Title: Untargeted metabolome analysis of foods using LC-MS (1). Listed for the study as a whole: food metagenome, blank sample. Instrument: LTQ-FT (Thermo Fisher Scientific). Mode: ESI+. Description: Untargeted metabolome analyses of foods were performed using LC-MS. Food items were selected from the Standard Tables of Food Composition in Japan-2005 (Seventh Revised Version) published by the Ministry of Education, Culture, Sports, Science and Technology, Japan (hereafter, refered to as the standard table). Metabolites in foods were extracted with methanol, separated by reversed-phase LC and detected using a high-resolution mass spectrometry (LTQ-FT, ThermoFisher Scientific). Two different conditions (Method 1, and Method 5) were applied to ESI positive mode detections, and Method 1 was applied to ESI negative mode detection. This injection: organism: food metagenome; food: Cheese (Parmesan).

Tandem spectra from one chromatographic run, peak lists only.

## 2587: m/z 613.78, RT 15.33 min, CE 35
(555.077,100)
(524.071,88)
(494.939,86)
(576.910,78)
(556.283,61)
(498.288,56)
(464.323,52)
(484.280,49)
(496.324,49)
(567.043,47)

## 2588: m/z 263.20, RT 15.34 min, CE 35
(221.966,100)
(245.071,51)
(131.997,49)
(233.087,32)
(134.922,22)
(172.990,21)
(136.989,18)
(217.101,15)
(201.220,12)
(215.262,11)

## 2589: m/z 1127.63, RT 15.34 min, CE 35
(1063.020,100)
(774.753,48)
(1012.475,42)
(1041.946,25)
(957.541,12)

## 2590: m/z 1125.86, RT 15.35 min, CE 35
(1060.097,100)
(997.253,98)
(838.823,93)
(449.799,76)
(339.793,70)

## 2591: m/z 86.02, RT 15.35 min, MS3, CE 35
(68.983,100)

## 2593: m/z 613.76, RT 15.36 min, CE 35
(498.351,100)
(463.165,73)
(554.939,63)
(576.181,53)
(522.252,48)
(508.212,47)
(596.113,44)
(577.482,35)
(352.011,33)
(225.968,21)

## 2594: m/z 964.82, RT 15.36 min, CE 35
(813.791,100)
(900.907,53)
(714.188,52)
(256.793,34)
(461.981,33)

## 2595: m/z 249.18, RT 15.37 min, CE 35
(231.149,100)
(173.000,54)
(208.040,28)
(114.967,26)
(191.044,23)
(174.935,13)
(118.130,13)
(189.108,12)
(229.165,11)
(132.066,10)

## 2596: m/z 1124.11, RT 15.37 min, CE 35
(1049.064,100)
(993.957,88)
(922.245,83)

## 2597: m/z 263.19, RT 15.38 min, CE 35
(221.988,100)
(132.024,49)
(246.048,29)
(231.157,28)
(202.177,14)
(219.075,14)
(244.866,13)
(200.928,12)
(235.003,8)
(137.072,8)

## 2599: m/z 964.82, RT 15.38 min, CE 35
(911.783,100)
(801.161,100)
(946.570,95)
(846.808,90)
(807.916,53)
(941.249,47)
(815.856,45)
(832.846,43)
(797.828,31)
(715.109,27)

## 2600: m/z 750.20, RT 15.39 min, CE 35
(704.000,100)
(732.052,28)
(633.923,24)
(682.732,20)
(727.813,20)
(631.850,16)
(618.006,15)

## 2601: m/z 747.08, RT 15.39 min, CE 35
(627.513,100)
(628.871,70)
(656.329,53)
(578.047,50)
(631.135,49)
(688.976,48)
(595.262,47)
(476.056,46)
(598.068,43)
(639.452,28)

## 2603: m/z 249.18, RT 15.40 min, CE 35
(172.960,100)
(231.153,89)
(119.138,32)
(132.016,28)
(120.098,27)
(208.042,21)
(202.881,20)
(191.044,14)
(186.039,13)
(159.997,8)

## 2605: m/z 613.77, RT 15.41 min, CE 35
(495.499,100)
(497.938,95)
(556.163,91)
(393.877,87)
(497.128,64)
(483.069,42)
(375.115,40)
(566.010,34)
(567.220,33)
(555.174,32)

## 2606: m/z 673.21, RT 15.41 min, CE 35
(637.260,100)
(555.077,45)
(524.248,34)
(517.760,33)
(626.836,26)
(556.895,22)
(504.286,20)
(600.519,19)
(510.208,17)
(654.235,13)

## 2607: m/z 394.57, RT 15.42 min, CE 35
(264.016,100)
(348.208,90)
(360.991,43)
(350.798,39)
(336.335,35)
(327.024,34)
(358.012,33)
(337.040,30)
(334.167,25)
(376.242,23)

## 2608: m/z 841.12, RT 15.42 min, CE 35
(711.993,100)
(691.678,95)
(782.290,80)
(695.064,58)
(714.486,47)
(667.864,43)

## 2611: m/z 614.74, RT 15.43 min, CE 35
(499.108,100)
(463.212,76)
(579.202,66)
(525.268,53)
(556.104,49)
(483.221,43)
(465.302,39)
(567.980,37)
(480.904,35)
(508.970,35)

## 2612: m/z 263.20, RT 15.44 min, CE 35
(245.111,100)
(221.905,86)
(246.153,36)
(131.952,25)
(255.229,15)
(219.039,13)
(226.956,11)
(236.262,11)
(199.245,11)
(217.060,10)

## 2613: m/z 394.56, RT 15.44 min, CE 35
(377.176,100)
(359.214,95)
(336.167,84)
(262.984,67)
(305.291,49)
(337.012,46)
(356.333,42)
(263.976,36)
(306.002,36)
(313.116,34)

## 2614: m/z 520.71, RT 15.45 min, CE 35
(405.071,100)
(403.126,67)
(433.472,65)
(462.306,60)
(484.114,52)
(460.478,49)
(404.133,41)
(451.995,41)
(463.275,39)
(407.354,37)

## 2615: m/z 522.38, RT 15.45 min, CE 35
(390.883,100)
(486.045,60)
(476.028,59)
(405.028,36)
(393.235,36)
(383.886,35)
(464.423,35)
(411.487,33)
(407.023,29)
(376.160,28)

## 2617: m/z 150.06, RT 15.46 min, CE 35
(132.952,100)
(103.881,28)

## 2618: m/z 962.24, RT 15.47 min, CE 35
(718.934,100)
(926.148,94)
(702.835,52)
(392.875,43)
(589.153,25)

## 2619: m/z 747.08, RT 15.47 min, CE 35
(629.080,100)
(711.128,67)
(537.592,41)
(628.239,38)
(728.422,38)
(631.053,25)
(369.047,21)
(630.268,14)
(598.179,12)

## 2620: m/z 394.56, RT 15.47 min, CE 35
(327.326,100)
(304.372,91)
(358.999,90)
(377.077,87)
(336.096,78)
(305.072,78)
(366.090,68)
(219.210,62)
(245.139,56)
(264.903,53)

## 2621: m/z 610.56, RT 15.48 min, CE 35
(479.227,100)
(568.515,68)
(400.217,64)
(553.211,61)
(365.159,50)
(461.170,49)
(472.165,47)
(492.540,35)
(428.990,34)
(574.124,30)

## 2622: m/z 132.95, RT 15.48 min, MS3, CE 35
(86.898,100)
(104.834,79)
(84.785,25)
(60.948,17)
(74.964,14)
(88.950,5)

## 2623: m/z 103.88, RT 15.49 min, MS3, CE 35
(55.886,100)
(86.001,5)

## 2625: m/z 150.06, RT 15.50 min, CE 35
(132.919,100)
(103.985,30)

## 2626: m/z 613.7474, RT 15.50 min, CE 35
(545.039,100)
(577.970,87)
(576.309,49)
(520.984,46)
(579.715,40)
(598.691,40)
(555.898,39)
(569.122,38)
(497.138,37)
(524.139,32)

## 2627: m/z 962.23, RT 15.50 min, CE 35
(688.842,100)
(944.773,21)
(760.378,18)

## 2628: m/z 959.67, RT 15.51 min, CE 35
(844.894,100)
(796.740,61)
(843.497,58)
(862.870,58)
(922.945,51)
(786.207,38)
(828.144,34)
(841.486,30)

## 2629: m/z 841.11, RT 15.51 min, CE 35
(822.515,100)
(710.226,62)
(711.931,25)
(654.065,17)
(795.106,15)
(254.798,14)
(558.804,12)

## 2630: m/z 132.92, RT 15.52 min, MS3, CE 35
(86.954,100)
(104.844,65)
(84.962,27)
(60.858,16)
(74.958,10)
(88.936,7)
(114.805,3)

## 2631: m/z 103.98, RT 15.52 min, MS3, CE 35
(55.928,100)

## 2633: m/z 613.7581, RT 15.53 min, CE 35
(556.195,100)
(498.279,74)
(576.932,62)
(497.063,56)
(379.160,33)
(482.321,28)
(490.130,27)
(495.215,26)
(484.506,25)
(540.038,24)

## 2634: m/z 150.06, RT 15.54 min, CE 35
(132.884,100)
(103.979,27)

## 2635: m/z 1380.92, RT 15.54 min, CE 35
(1031.143,100)

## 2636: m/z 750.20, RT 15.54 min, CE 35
(631.933,100)
(692.316,86)
(690.713,77)
(601.405,48)
(388.654,39)
(550.772,33)
(539.543,29)
(614.116,23)
(604.089,12)

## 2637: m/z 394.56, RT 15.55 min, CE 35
(348.174,100)
(304.032,94)
(350.173,72)
(265.005,57)
(302.316,47)
(334.151,39)
(377.138,33)
(264.131,32)
(358.130,31)
(378.446,31)

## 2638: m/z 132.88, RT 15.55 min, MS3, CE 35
(86.888,100)
(104.870,79)
(84.811,33)
(60.920,16)
(74.933,15)
(115.080,5)
(88.918,4)

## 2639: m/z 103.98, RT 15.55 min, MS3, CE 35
(55.928,100)

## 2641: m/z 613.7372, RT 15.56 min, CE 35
(577.965,100)
(577.058,86)
(497.509,84)
(465.875,62)
(556.195,61)
(566.913,57)
(523.821,39)
(555.166,39)
(567.960,39)
(496.138,37)

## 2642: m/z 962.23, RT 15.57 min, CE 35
(751.406,100)
(719.492,91)
(541.560,76)
(726.443,65)
(925.782,45)
(831.089,43)
(594.549,30)

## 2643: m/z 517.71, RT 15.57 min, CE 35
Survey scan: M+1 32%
(426.937,100)
(375.181,68)
(449.076,62)
(312.970,60)
(458.345,58)
(460.274,57)
(388.321,57)
(471.473,48)
(400.064,46)
(458.975,44)

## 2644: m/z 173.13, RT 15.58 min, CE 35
(131.869,100)
(127.042,65)
(154.941,58)
(116.000,37)
(125.966,11)
(155.926,11)
(69.954,10)
(129.894,4)

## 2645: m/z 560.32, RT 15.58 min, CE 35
(543.337,100)
(340.144,77)
(460.329,45)
(522.098,34)
(524.283,32)
(514.168,29)
(470.995,27)
(400.108,26)
(313.355,26)
(546.003,23)

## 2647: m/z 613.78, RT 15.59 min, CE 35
(482.161,100)
(497.345,88)
(484.976,64)
(578.286,60)
(556.223,52)
(596.198,44)
(577.101,43)
(498.139,43)
(565.096,42)
(575.032,38)

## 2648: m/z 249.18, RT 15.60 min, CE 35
(231.094,100)
(204.964,92)
(172.976,91)
(117.939,86)
(190.980,82)
(203.093,43)
(120.095,40)
(232.185,27)
(119.017,17)
(115.916,16)

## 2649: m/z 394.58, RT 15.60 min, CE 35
(359.092,100)
(377.188,49)
(304.277,46)
(309.132,30)
(263.039,24)
(348.246,19)
(307.092,19)
(264.201,14)
(326.078,13)
(277.127,12)

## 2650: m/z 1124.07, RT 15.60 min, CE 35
(1091.866,100)
(1100.968,91)
(991.283,60)
(956.374,27)
(984.053,20)

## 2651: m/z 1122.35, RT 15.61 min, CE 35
(990.149,100)
(890.053,97)
(554.398,63)
(873.352,44)
(973.227,39)
(878.259,39)
(856.904,30)
(777.971,24)
(790.170,23)

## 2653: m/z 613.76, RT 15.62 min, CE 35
(556.171,100)
(568.026,95)
(466.395,62)
(467.080,48)
(578.192,45)
(568.688,34)
(463.142,33)
(408.279,28)
(575.968,23)
(478.903,17)

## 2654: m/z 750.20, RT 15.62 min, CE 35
(595.680,100)
(553.612,99)
(681.811,69)
(692.415,51)
(645.220,49)
(415.862,47)
(585.333,35)
(729.764,35)
(523.414,19)
(505.329,18)

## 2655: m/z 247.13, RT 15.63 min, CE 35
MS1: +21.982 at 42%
(117.934,100)
(230.111,55)
(229.034,27)
(72.022,7)
(183.954,5)
(148.019,4)
(187.102,3)
(115.962,3)
(201.143,2)

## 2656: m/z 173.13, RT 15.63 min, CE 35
(131.922,100)
(115.976,52)
(154.960,43)
(126.876,32)
(156.072,19)
(85.947,7)
(82.987,5)
(76.955,4)
(142.833,4)
(128.128,4)

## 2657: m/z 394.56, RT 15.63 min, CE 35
(376.364,100)
(348.233,84)
(264.073,82)
(330.316,80)
(359.209,80)
(377.302,67)
(304.796,66)
(327.217,61)
(358.151,44)
(336.301,44)

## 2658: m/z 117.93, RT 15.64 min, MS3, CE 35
(72.086,100)
(89.800,11)

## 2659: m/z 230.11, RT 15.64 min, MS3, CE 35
(184.064,100)
(202.081,5)
(155.765,3)

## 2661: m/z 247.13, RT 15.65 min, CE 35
(118.023,100)
(230.164,57)
(229.060,18)
(184.003,9)
(71.942,6)
(200.942,4)
(134.945,3)
(148.014,2)
(175.024,2)

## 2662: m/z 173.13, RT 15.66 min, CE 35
(115.951,100)
(154.985,73)
(127.023,35)
(83.885,21)

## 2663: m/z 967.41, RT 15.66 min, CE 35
(855.957,100)
(902.082,59)
(835.004,52)
(764.324,47)
(817.178,43)
(931.281,35)
(818.571,34)
(880.258,28)

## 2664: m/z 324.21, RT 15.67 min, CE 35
(268.130,100)
(306.053,3)
(212.199,2)

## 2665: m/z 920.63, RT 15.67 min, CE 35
(717.808,100)
(527.365,77)
(802.913,62)
(804.519,55)
(910.248,33)

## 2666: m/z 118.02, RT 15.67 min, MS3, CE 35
(71.972,100)

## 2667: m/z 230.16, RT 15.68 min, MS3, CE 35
(184.113,100)
(202.138,16)

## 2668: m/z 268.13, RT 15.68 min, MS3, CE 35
(212.059,100)
(252.167,6)

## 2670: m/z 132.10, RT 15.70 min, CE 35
(85.923,100)

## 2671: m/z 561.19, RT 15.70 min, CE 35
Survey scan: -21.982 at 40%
(340.242,100)
(543.364,67)
(489.356,30)
(471.221,26)
(460.275,22)
(525.084,9)
(430.019,9)
(268.183,7)
(358.219,5)
(444.781,5)

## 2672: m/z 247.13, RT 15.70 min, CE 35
(118.034,100)
(230.101,47)
(229.099,10)
(184.100,8)
(72.062,7)
(200.962,4)
(218.973,4)
(116.055,2)

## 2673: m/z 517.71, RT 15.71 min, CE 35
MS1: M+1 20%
(460.197,100)
(388.354,43)
(386.294,41)
(478.940,36)
(390.102,28)
(404.484,22)

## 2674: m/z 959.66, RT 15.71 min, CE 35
(500.410,100)
(632.834,86)
(727.128,51)
(922.233,41)
(792.275,27)
(795.025,23)
(843.329,21)
(625.614,13)

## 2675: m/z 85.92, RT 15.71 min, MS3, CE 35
(68.926,100)
(63.518,12)

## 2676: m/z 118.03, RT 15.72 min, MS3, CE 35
(71.884,100)

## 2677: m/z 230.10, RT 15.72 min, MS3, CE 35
(184.093,100)
(202.091,7)

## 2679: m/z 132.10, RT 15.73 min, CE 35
(85.947,100)

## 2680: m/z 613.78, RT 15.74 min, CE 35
(403.882,100)
(216.071,79)
(555.388,79)
(484.269,75)
(511.848,65)
(545.074,59)
(482.380,57)
(561.154,55)
(448.506,41)
(568.235,37)

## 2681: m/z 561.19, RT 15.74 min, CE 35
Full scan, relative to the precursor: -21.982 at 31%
(340.232,100)
(543.335,55)
(471.171,26)
(460.265,22)
(358.317,15)
(489.179,13)
(501.203,8)
(445.077,6)
(446.215,6)
(525.219,6)

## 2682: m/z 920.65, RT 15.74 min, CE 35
(678.870,100)
(899.051,78)
(908.435,69)
(792.102,44)

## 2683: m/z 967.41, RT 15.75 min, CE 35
(477.563,100)
(892.439,85)
(690.616,68)
(851.108,43)

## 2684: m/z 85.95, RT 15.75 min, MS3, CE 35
(68.910,100)

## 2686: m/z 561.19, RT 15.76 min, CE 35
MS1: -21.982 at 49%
(543.276,100)
(340.247,69)
(544.450,19)
(488.927,19)
(460.427,17)
(244.001,10)
(471.143,7)
(372.075,6)
(358.100,4)
(430.238,4)

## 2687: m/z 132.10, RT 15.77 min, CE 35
(86.012,100)

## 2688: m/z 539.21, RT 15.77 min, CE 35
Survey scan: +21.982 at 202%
(521.159,100)
(318.001,52)
(481.064,17)
(335.959,12)
(501.095,11)
(502.900,10)
(423.252,6)
(373.193,6)
(431.064,5)
(390.379,5)

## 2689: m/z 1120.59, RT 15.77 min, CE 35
(1084.062,100)
(733.922,58)
(970.101,33)

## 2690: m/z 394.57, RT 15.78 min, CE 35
(336.083,100)
(263.903,86)
(349.258,85)
(350.253,85)
(305.080,78)
(359.210,75)
(376.464,51)
(325.960,37)
(328.844,36)
(351.091,33)

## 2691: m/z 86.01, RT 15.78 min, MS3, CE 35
(68.968,100)

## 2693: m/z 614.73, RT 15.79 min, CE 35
(497.498,100)
(499.239,53)
(576.662,52)
(475.466,46)
(480.025,35)
(555.365,35)
(496.046,34)
(485.243,32)
(565.057,29)
(578.077,27)

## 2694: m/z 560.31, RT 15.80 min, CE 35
(340.136,100)
(543.282,84)
(489.292,64)
(460.424,19)
(243.935,13)
(471.419,13)
(367.246,10)
(516.339,10)
(409.294,9)
(268.114,8)

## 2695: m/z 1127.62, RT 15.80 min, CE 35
(728.878,100)
(353.201,37)
(914.192,29)
(420.961,26)

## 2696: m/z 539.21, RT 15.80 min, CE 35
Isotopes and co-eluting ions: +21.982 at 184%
(521.094,100)
(318.165,52)
(408.121,8)
(335.848,7)
(403.332,6)
(447.336,5)
(422.321,4)
(307.307,4)
(362.312,3)
(501.194,3)

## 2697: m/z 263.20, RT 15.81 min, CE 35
(221.929,100)
(131.993,94)
(202.884,37)
(173.866,30)
(235.110,22)
(216.886,19)
(246.890,17)
(245.031,16)
(158.071,15)
(165.975,15)

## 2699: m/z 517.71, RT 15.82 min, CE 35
(312.900,100)
(371.042,100)
(385.888,75)
(421.331,70)
(436.148,65)
(403.194,54)
(499.865,52)
(424.971,44)
(388.043,39)
(412.144,33)

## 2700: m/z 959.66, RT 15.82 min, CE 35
(803.252,100)
(250.471,85)

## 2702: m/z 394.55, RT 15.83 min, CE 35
(275.948,100)
(263.223,74)
(263.984,73)
(279.188,64)
(359.332,58)
(304.062,46)
(333.189,45)
(336.109,37)
(175.195,34)
(289.079,26)

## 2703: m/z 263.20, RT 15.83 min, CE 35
(222.005,100)
(245.044,63)
(131.997,44)
(246.023,24)
(204.133,21)
(254.755,17)
(230.908,11)
(150.805,8)
(217.197,8)
(199.246,8)

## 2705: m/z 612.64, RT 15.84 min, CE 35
(460.278,100)
(495.099,90)
(552.958,38)
(594.321,34)
(574.502,27)
(463.367,27)
(481.421,25)
(466.003,23)
(437.372,18)

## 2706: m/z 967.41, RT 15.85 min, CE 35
(931.057,100)
(835.859,77)
(583.034,71)
(798.871,71)
(487.297,67)
(764.325,52)
(909.277,45)
(920.501,42)
(519.265,41)
(949.220,29)

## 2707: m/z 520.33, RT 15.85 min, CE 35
(474.224,100)
(476.332,49)
(232.223,43)
(484.252,41)
(495.378,31)
(468.143,28)
(429.122,24)
(328.946,23)
(485.373,21)
(370.980,20)

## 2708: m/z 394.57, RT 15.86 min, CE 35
(304.214,100)
(324.248,84)
(376.091,82)
(305.041,67)
(287.822,62)
(231.042,60)
(336.061,49)
(358.980,47)
(265.253,47)
(276.180,39)

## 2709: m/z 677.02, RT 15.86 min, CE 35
(641.182,100)
(561.080,82)
(523.243,53)
(619.223,41)
(640.118,20)
(545.403,17)
(567.565,15)
(510.357,14)
(633.296,12)
(534.501,11)

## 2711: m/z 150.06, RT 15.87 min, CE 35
(132.902,100)
(103.930,32)

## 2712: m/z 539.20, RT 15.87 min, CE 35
(521.036,100)
(318.184,89)
(426.284,11)
(330.993,8)
(335.937,5)
(244.178,3)

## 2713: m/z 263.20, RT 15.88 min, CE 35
(132.004,100)
(221.861,75)
(245.264,61)
(148.030,30)
(207.192,25)
(235.159,24)
(157.152,18)
(128.976,17)
(227.232,14)
(220.027,12)

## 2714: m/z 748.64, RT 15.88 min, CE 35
(730.285,100)
(523.395,68)
(668.764,48)
(704.945,42)
(726.841,42)
(658.852,36)
(702.520,33)
(710.074,31)
(617.952,21)
(522.168,20)

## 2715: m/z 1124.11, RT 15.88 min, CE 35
(990.995,100)
(724.027,62)

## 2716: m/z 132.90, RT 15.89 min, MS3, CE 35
(86.930,100)
(104.837,77)
(84.928,27)
(60.868,15)
(74.946,15)
(88.979,5)
(114.930,4)
(56.869,2)

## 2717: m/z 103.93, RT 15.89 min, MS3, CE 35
(55.985,100)

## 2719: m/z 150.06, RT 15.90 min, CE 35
(132.916,100)
(103.966,29)

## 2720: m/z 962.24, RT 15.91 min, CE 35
(844.053,100)
(942.494,95)
(719.696,75)
(702.600,35)
(873.712,32)
(925.152,22)
(850.089,20)
(523.206,17)
(564.548,16)
(895.389,14)

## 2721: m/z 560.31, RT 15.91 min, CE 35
(340.235,100)
(543.353,97)
(489.407,44)
(460.244,33)
(471.329,14)
(470.167,13)
(524.267,9)
(502.114,8)
(486.058,8)
(442.314,8)

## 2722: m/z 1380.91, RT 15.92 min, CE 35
(1236.312,100)
(1271.185,53)
(1148.666,33)

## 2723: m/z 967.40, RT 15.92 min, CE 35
(871.606,100)
(930.971,79)
(910.033,53)
(760.033,38)
(778.378,35)
(564.100,33)
(901.827,31)
(949.673,29)
(872.908,27)
(838.200,23)

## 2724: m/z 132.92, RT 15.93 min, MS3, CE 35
(86.862,100)
(104.839,83)
(84.845,26)
(60.908,22)
(74.907,11)
(114.932,8)
(88.782,3)
(76.795,2)

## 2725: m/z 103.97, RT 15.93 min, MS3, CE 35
(55.966,100)

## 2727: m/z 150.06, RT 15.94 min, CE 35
(132.899,100)
(103.956,29)
